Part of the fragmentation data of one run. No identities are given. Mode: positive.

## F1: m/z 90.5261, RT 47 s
m/z,I
79.0189,38
88.0240,100
88.5263,25

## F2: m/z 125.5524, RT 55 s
m/z,I
78.9935,48
84.9601,78
88.9334,68
89.9356,76
89.9644,100
97.0092,81
99.0032,74
102.9669,56
104.0371,86
105.0380,75
106.9985,44

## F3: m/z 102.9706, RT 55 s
m/z,I
84.9607,100
88.0234,65
89.0250,16
97.0314,19
102.9715,28

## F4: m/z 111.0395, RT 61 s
m/z,I
74.9802,55
79.0216,54
88.0223,100
91.0279,58
97.0259,55

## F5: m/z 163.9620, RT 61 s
m/z,I
97.0016,28
132.9621,44
133.9807,100
134.9424,31
143.9785,44
143.9935,33

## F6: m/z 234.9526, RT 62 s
m/z,I
133.0174,7
148.9890,5
171.0344,5
173.9297,7
189.0418,13
191.0566,5
198.9282,8
207.0286,11
207.0533,8
208.9234,5
209.0659,7
209.9534,7
210.9505,7
216.9417,14
219.0542,36
222.9395,7
231.9329,5
234.9530,100

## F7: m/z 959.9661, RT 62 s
m/z,I
243.8610,3
364.9468,7
476.9752,6
560.3369,3
576.7887,12
601.9351,8
622.0170,13
677.9660,10
789.9887,5
798.8911,10
805.9996,7
870.6950,6
901.9774,9
958.0081,13
959.9733,100

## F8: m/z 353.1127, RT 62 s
m/z,I
157.1103,5
163.0258,6
175.0272,9
196.9975,5
210.9668,8
237.0664,8
255.0892,6
257.9196,7
290.8488,6
292.9626,10
300.8958,7
307.1107,100
308.1086,28
308.9079,10
316.0380,5
330.3936,8
334.9187,7
341.8982,9

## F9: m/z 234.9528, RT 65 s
m/z,I
100.9903,8
115.0069,12
173.0501,5
173.0720,9
182.9290,10
191.0580,8
198.9355,9
199.1056,2
214.9113,4
215.9857,5
216.9469,16
219.0748,11
222.2263,3
234.9529,100

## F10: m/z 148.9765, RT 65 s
m/z,I
84.9600,100
107.9479,33
112.0088,34
120.9844,35
128.0234,49
129.1648,36
130.0101,43
138.9930,29
148.9781,63

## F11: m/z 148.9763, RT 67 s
m/z,I
84.9604,100
88.0132,22
107.0709,17
130.0160,28
130.9638,16
131.9733,25

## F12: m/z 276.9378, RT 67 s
m/z,I
182.9332,34
185.9034,27
190.1320,28
194.9092,26
198.9326,44
209.0676,69
212.9190,48
217.9346,34
218.9380,25
230.9311,23
234.9527,53
235.9500,26
247.9190,23
248.9392,83
251.9094,34
266.9574,29
270.9188,29
276.9360,100

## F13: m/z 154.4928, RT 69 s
m/z,I
118.9429,42
119.0355,35
133.9826,99
136.9538,100
147.0671,46

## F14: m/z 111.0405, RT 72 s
m/z,I
79.0199,100
97.0299,74
99.0091,94

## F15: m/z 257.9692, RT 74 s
m/z,I
74.9009,13
190.9203,72
198.0605,42
198.9236,50
199.9189,29
210.9957,100
221.0040,71
221.0988,32
228.1249,29
231.9355,8
233.1067,60
234.9746,27
236.9600,55
239.1483,70
253.9666,62
256.1183,26

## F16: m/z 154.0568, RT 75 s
m/z,I
97.0067,11
106.9640,13
113.9635,9
115.9700,24
119.9383,3
125.0026,21
132.0447,14
133.9762,11
134.9878,10
141.0530,12
143.0134,8
144.0281,14
145.9427,10
154.0567,100

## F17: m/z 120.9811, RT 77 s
m/z,I
84.9603,100
102.9710,46
120.9811,46

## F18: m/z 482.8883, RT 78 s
m/z,I
118.9780,34
314.8389,36
360.8557,37
364.7766,41
374.8191,35
387.8996,25
402.9130,30
410.8500,33
411.8067,38
421.9751,29
428.8537,100
441.1526,27
446.8857,34
462.8369,47
464.8737,54
465.8800,45
467.4874,29
482.8863,59

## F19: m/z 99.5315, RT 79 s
m/z,I
88.0218,100
91.0260,68
97.0322,95

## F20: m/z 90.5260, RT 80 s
m/z,I
79.0162,19
88.0234,100

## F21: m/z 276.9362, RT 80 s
m/z,I
194.8913,17
198.9357,14
198.9677,18
211.8998,22
212.9232,39
216.9680,19
221.9301,19
230.9278,21
231.0207,15
231.9255,14
233.1317,15
234.9522,31
250.9364,32
252.9632,15
257.9662,32
258.9250,22
266.9521,100
276.9365,20

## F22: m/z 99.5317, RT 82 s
m/z,I
79.0183,49
97.0284,100

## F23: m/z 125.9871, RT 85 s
m/z,I
84.9595,79
88.9510,93
97.0075,100
99.0009,78
125.9904,49

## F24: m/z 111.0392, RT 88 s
m/z,I
79.0177,64
84.0751,51
87.0059,100
90.0074,48
91.0519,15
97.0290,55
97.0497,11
107.8865,8

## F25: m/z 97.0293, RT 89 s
m/z,I
78.9979,100

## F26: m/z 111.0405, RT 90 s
m/z,I
87.0021,12
88.0228,15
90.5242,14
98.5088,19
99.4197,5
99.5323,100
99.6296,6
99.8052,5
108.5331,16

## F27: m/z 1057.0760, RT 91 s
m/z,I
138.0679,10
154.0893,15
426.2766,13
801.9915,15
806.9857,8
855.5387,9
883.6507,15
943.5436,12
943.9819,100
944.9589,6
945.0126,12
945.3064,8
945.9775,10
947.4995,9
992.6180,8
994.9567,5
1015.5584,5

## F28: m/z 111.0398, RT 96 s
m/z,I
80.0058,76
87.0035,67
88.0232,100
96.0086,99
97.0283,64

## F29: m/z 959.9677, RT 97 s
m/z,I
368.9728,3
561.9568,3
621.2241,2
626.7440,2
660.2417,3
662.6955,5
728.7009,3
729.7068,2
743.6770,3
784.7594,1
793.4393,3
796.1728,3
820.2718,3
842.6549,1
846.7092,2
878.1144,4
884.6335,2
959.9680,100

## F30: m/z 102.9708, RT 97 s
m/z,I
84.9587,100

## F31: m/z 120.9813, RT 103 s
m/z,I
79.0170,7
84.9586,100
98.9753,6
102.0151,7
102.9703,58
120.9804,25

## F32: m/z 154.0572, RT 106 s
m/z,I
97.0228,12
98.9848,11
123.0383,11
124.9250,14
124.9904,7
125.0007,8
128.0430,6
132.0447,26
134.0333,9
134.9886,1
142.0561,8
142.9830,8
143.9976,10
145.0146,11
154.0559,100

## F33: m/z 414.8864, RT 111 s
m/z,I
248.0708,24
290.9025,38
323.3499,21
324.8827,34
328.3817,27
334.8688,21
342.8576,22
360.8652,20
364.8623,22
368.8759,100
372.8321,42
378.8799,22
380.8806,29
386.8814,74
389.8921,21
392.2263,27
396.8753,77
397.8653,30

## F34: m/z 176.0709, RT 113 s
m/z,I
100.9915,4
125.0035,4
133.9778,7
138.9626,3
141.0460,6
145.0500,12
146.9619,4
154.0583,16
156.9671,7
157.9765,3
158.9701,8
159.9675,4
176.0697,100

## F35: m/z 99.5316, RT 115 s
m/z,I
79.0190,28
88.0213,43
97.0302,100

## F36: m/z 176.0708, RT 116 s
m/z,I
84.9596,2
107.9659,3
108.0337,2
116.9756,2
132.0482,6
138.9637,9
140.9636,3
143.0013,2
154.0558,33
156.9765,4
157.9589,3
158.0054,2
158.8985,1
158.9731,9
159.0301,2
163.0247,2
164.0332,3
176.0699,100

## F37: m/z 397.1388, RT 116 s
m/z,I
207.0605,5
219.0520,10
237.0646,6
245.0688,4
263.0793,14
288.3175,4
307.1078,21
351.1334,100
352.1365,14
373.8995,5

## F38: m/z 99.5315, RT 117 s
m/z,I
79.0192,42
97.0275,100
98.0089,15

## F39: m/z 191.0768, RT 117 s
m/z,I
113.0344,31
118.0875,25
122.0316,33
125.0397,30
143.9993,66
144.0989,49
147.0455,5
156.9614,22
160.0627,54
162.0149,30
172.9649,17
174.9777,82
178.9457,26
185.0136,32
191.0742,100

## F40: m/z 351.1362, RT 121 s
m/z,I
219.0572,19
244.0077,21
246.8638,21
250.7998,22
263.0861,26
268.8545,37
282.9045,20
292.1111,19
294.9057,18
295.3697,26
295.9148,18
307.1104,56
314.8739,27
332.8876,26
338.9024,24
346.0891,18
349.1961,27
351.1336,100

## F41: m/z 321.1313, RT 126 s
m/z,I
93.0635,2
136.0739,7
137.0774,2
207.0434,2
225.8918,2
236.9027,3
241.9366,3
244.9000,2
261.1268,2
270.9166,2
274.0188,3
282.9043,2
290.8979,3
297.9048,2
297.9890,2
304.1574,5
310.9012,2
321.1310,100

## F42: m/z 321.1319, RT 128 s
m/z,I
93.0454,3
136.0745,4
137.0578,3
193.9493,3
197.9177,3
232.9360,4
233.8960,3
235.8544,2
240.8968,3
241.9399,8
254.8704,3
258.9059,3
260.9186,3
262.9256,3
293.1650,3
316.1257,2
319.1313,6
321.1312,100

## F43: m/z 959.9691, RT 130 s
m/z,I
184.9386,6
316.6729,3
345.8672,1
349.3526,7
446.8624,4
475.1194,3
489.9488,4
532.0915,5
668.1626,3
690.2207,4
756.5044,4
764.3623,3
791.1125,2
797.9834,4
938.6645,3
950.1114,2
951.0768,1
959.9663,100

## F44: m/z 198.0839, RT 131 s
m/z,I
110.0702,1
132.0492,3
134.9720,1
137.0142,1
139.0497,1
145.0107,1
154.0567,12
167.0641,2
175.9757,1
176.0704,25
181.0403,1
189.0432,1
190.0400,1
198.0834,100

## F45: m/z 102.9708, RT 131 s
m/z,I
84.9598,100
97.0269,36

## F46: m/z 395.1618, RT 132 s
m/z,I
189.0479,4
196.9122,5
235.9012,4
263.0783,14
274.8900,6
297.3314,7
298.8836,7
301.0847,4
302.0787,5
307.1019,8
314.8416,5
329.8756,5
346.8394,6
351.1344,8
359.1859,5
373.8558,4
375.8750,6
395.1637,100

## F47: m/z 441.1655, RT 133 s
m/z,I
219.0524,6
263.0783,6
307.1082,6
351.1354,13
395.1596,100
396.1594,15
397.1566,5

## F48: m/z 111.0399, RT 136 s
m/z,I
79.0133,38
88.0232,100
91.0297,40
96.0142,22
97.0290,87
99.0161,36

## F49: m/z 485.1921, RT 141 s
m/z,I
263.0761,5
307.1088,13
351.1273,8
392.8379,5
395.1606,12
410.8369,5
428.8557,4
439.1857,100
440.1887,21
441.1871,4
446.8644,11
464.8675,5

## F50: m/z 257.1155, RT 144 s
m/z,I
139.0524,3
154.0594,3
160.0439,3
167.0625,5
168.0709,3
175.0267,2
177.0105,3
182.0718,17
189.0763,4
204.0875,17
213.0893,2
219.0564,3
235.1022,13
237.9492,5
239.1498,5
248.9361,3
252.9570,3
257.1149,100

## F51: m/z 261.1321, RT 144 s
m/z,I
145.0201,4
189.1224,2
230.9485,4
232.2158,1
233.9726,3
238.9207,8
239.0726,5
248.0786,5
261.1309,100

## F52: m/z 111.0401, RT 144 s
m/z,I
79.0172,98
88.0271,100
91.0287,62
92.9845,50
94.1135,65
98.9743,53
100.0320,73
101.8511,49
109.0386,40

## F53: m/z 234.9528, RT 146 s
m/z,I
147.1178,11
163.0250,7
173.9344,8
180.9190,8
184.9473,14
187.0309,12
191.9453,12
193.9446,15
194.9480,13
198.9247,5
202.9476,9
207.0454,11
208.9217,5
216.9424,21
225.0586,8
234.9514,100

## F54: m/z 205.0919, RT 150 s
m/z,I
152.9554,15
161.0699,16
176.0180,3
183.0787,11
184.9656,8
186.0027,9
186.9317,8
188.9711,13
194.9125,9
205.0910,100

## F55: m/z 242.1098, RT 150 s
m/z,I
167.0654,9
176.0811,5
177.0261,5
181.0934,3
183.0774,3
189.0778,8
195.0310,4
198.9544,3
202.9538,4
213.9180,5
214.9236,6
220.0565,3
220.0943,11
221.9184,4
232.9316,4
233.0725,6
233.1096,4
242.1102,100

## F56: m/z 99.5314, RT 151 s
m/z,I
78.9884,37
79.0181,48
87.0080,39
88.0246,97
96.0082,47
97.0285,100

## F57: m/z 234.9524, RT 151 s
m/z,I
167.9069,12
180.9247,13
198.9303,23
200.9417,14
202.9537,13
206.9853,8
208.9244,8
216.2462,17
216.9354,22
228.0720,2
234.9532,100

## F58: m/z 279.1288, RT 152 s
m/z,I
160.0609,8
161.0601,7
167.0639,24
182.0735,11
182.9349,7
189.0762,21
204.0833,20
205.0843,14
211.9243,6
219.0554,12
233.9044,7
239.9333,11
251.9051,10
257.1190,13
260.9098,19
266.0738,7
270.9186,8
279.1303,100

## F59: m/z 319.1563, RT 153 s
m/z,I
174.0956,15
180.0695,20
189.0737,14
205.9201,15
212.9224,17
214.9545,13
223.9373,13
232.9355,17
234.9352,13
272.8856,15
274.2118,18
298.0990,24
299.9034,46
300.9050,15
303.0608,16
306.9066,16
317.6543,14
319.1520,100

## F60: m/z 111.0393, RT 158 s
m/z,I
75.9478,53
90.0055,65
91.0263,94
96.0131,42
99.0165,42
100.0320,66
109.0389,100

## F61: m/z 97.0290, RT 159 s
m/z,I
78.0036,100

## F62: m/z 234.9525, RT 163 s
m/z,I
171.0155,11
171.9754,7
185.0515,10
189.0096,7
193.9462,11
198.9305,35
199.0634,9
202.9596,12
207.0572,8
214.9428,18
215.0330,8
216.9390,18
216.9686,9
217.1087,26
219.1073,8
220.1425,8
226.9305,9
234.9529,100

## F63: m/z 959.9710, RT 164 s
m/z,I
217.1243,5
305.0934,9
318.8407,7
357.0370,6
408.2006,7
411.1451,6
454.9243,4
511.2695,2
520.2054,7
522.9206,13
540.9053,2
737.7254,9
752.2621,2
796.7649,8
864.5909,5
933.6669,4
958.0182,5
959.9703,100

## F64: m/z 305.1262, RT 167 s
m/z,I
207.0538,6
233.0693,14
251.0784,6
265.1436,4
277.1016,5
282.1221,100
283.1270,8
284.1150,4
303.1057,4

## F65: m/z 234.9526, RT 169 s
m/z,I
113.0612,12
115.0066,11
166.9285,14
173.0778,15
181.0361,12
186.8998,12
193.9442,16
198.0479,14
198.9278,45
200.0393,17
207.0538,15
207.1261,15
209.9015,14
211.9581,8
216.9428,20
218.9384,10
219.0587,17
234.9531,100

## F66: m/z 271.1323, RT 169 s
m/z,I
183.0751,17
198.9315,12
202.1040,13
216.9395,34
219.0766,11
225.8878,12
228.1013,15
228.9871,10
234.9528,80
249.1171,11
251.9151,10
252.9054,13
252.9678,27
253.9106,24
260.9155,15
261.9185,17
262.9180,12
271.1286,100

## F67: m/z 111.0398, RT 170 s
m/z,I
88.0213,100
96.0085,33
96.0362,10
97.0308,57
99.0178,58
100.0338,80
104.1437,8
111.0393,48

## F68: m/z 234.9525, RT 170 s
m/z,I
113.0645,4
152.9347,5
164.0314,7
198.9337,33
199.9285,12
207.0587,4
208.1399,7
208.9214,3
215.9315,9
216.9368,5
218.9455,15
222.0690,6
233.0740,11
234.9515,100

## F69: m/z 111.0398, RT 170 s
m/z,I
74.9721,7
79.0210,23
81.8730,5
88.0080,18
88.0239,100
88.9353,8
89.9186,8
98.0137,24
100.0327,34
108.9567,15
111.0434,19

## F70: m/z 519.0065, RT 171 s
m/z,I
216.9485,7
250.8731,7
263.9187,8
308.8914,8
385.9825,8
395.4809,25
395.9801,8
413.9460,8
417.8420,13
442.4736,7
476.8324,7
482.3116,8
498.4851,24
499.5093,14
502.8149,8
504.5825,9
507.4948,100
507.9981,25

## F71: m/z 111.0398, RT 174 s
m/z,I
79.0168,29
87.0133,35
88.0232,100
91.0268,25
92.9491,18
97.0298,42

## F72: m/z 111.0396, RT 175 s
m/z,I
88.0237,100
92.9601,29
99.0117,46
100.0305,15
108.9572,27

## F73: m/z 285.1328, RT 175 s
m/z,I
123.1146,10
181.0425,9
201.0054,7
230.9418,5
231.8898,7
237.0856,5
260.0263,11
260.9120,5
260.9591,7
261.9177,7
285.1335,100

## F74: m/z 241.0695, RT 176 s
m/z,I
173.9301,5
175.9341,4
181.0513,19
194.9999,5
199.0591,4
199.9865,1
202.9527,5
207.0548,4
209.9643,1
212.9211,5
221.9262,8
224.9380,4
230.9411,12
233.0475,5
241.0700,100

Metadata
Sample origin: Homo sapiens
Instrument: maXis
Method: C18 reverse phase, ESI positive, maXis
Clinical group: healthy
Extract: ethanol-water 1:1
Material: facial skin swab
Dataset: Shiseido skin samples
Accession: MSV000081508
